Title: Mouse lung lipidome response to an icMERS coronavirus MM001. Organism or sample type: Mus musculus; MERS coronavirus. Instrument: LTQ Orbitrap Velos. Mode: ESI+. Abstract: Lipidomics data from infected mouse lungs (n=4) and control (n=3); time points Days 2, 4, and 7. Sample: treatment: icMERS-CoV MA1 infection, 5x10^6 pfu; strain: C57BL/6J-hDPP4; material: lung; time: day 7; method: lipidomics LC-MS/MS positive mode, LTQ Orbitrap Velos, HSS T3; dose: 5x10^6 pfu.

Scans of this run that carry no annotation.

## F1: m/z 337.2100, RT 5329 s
319.3047: 100
277.2290: 48
320.3104: 19
179.1478: 16
279.1915: 16
291.3371: 13
295.3286: 13
237.2488: 12
275.2471: 8
293.2321: 7
294.1914: 7
278.2456: 6
177.0802: 5
309.3203: 5
221.2437: 5
181.0850: 4
197.2000: 4
295.9673: 4

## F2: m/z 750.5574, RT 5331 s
732.5580: 100
390.3714: 78
626.7687: 73
733.6248: 63
364.3352: 56
652.7083: 44
663.5911: 39
387.3117: 32
707.7545: 21
714.8036: 20
690.4899: 19
691.4653: 19
692.5004: 18
665.4886: 18
609.6334: 17
361.3246: 12
365.3968: 9
184.0731: 8

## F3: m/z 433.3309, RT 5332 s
98.9844: 100
210.9500: 19
149.0234: 18
208.9532: 14
154.1203: 8
155.1232: 3
322.9194: 2
320.9226: 2
206.8223: 2
238.2147: 1
289.0118: 1
95.0851: 1
96.0089: 1
351.2664: 1

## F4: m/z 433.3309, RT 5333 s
275.1294: 100
289.1538: 84
141.0895: 77
320.9718: 74
322.9769: 65
415.3497: 53
127.0850: 48
85.1162: 43
293.1824: 32
416.3633: 21
149.0063: 20
307.2680: 19
154.1636: 17
375.2593: 14
373.2828: 13
319.0508: 10
322.0543: 9
210.9534: 8

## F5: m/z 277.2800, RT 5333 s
146.1540: 100
132.1384: 45
221.1172: 4
149.0237: 1

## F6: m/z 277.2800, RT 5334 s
146.1294: 100
132.1077: 36
259.2642: 3
221.2668: 2
260.1873: 2
219.0940: 2
249.2406: 1

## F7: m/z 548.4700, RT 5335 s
530.4987: 100
531.4509: 79
488.4548: 23
489.3631: 18
475.4515: 16
502.5823: 14
490.4792: 14
512.4654: 8
436.4613: 6
292.2301: 6
540.3915: 5
305.2496: 5
461.4158: 5
306.2322: 5
471.4231: 5
486.4291: 5
503.8219: 5
463.2479: 5

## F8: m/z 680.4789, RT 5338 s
550.3154: 100
606.3798: 100
662.4457: 48
662.6868: 35
494.2520: 32
512.2596: 29
549.3239: 24
311.2914: 23
393.1313: 21
97.1010: 19
361.8483: 17
452.9382: 16
586.7095: 16
98.9357: 15
314.0487: 15
271.1137: 15
552.3007: 15
362.7854: 15

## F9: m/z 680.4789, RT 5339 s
662.6348: 100
663.6278: 58
624.5256: 19
620.5825: 16
622.7643: 15
621.4217: 12
595.4443: 11
644.4952: 10
645.5269: 7
593.5914: 6
608.5643: 5
568.5091: 5
623.7902: 5
355.3365: 5
603.6635: 4
607.6469: 4
383.4706: 4
664.5587: 4

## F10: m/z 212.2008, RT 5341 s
152.1591: 100
194.1960: 52
195.1867: 25
153.1028: 12
170.1335: 12
155.1613: 8
154.1979: 5
184.2329: 5
98.0745: 5
183.1747: 5
179.1517: 4
171.1041: 4
124.1634: 3
112.1517: 3
176.1768: 3
166.1982: 3
109.1242: 2
122.1619: 2

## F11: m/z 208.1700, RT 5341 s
208.1695: 100
166.1226: 1
190.1588: 1
166.0864: 1

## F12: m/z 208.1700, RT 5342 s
191.1938: 100
190.1582: 81
166.1635: 68
116.0600: 50
148.1779: 40
167.1926: 30
150.1276: 28
149.1605: 28
181.9579: 26
192.1438: 11
91.0704: 8
99.0315: 8
181.1083: 7
138.9940: 6
168.1596: 5
137.1189: 5
131.0890: 5
150.8086: 4
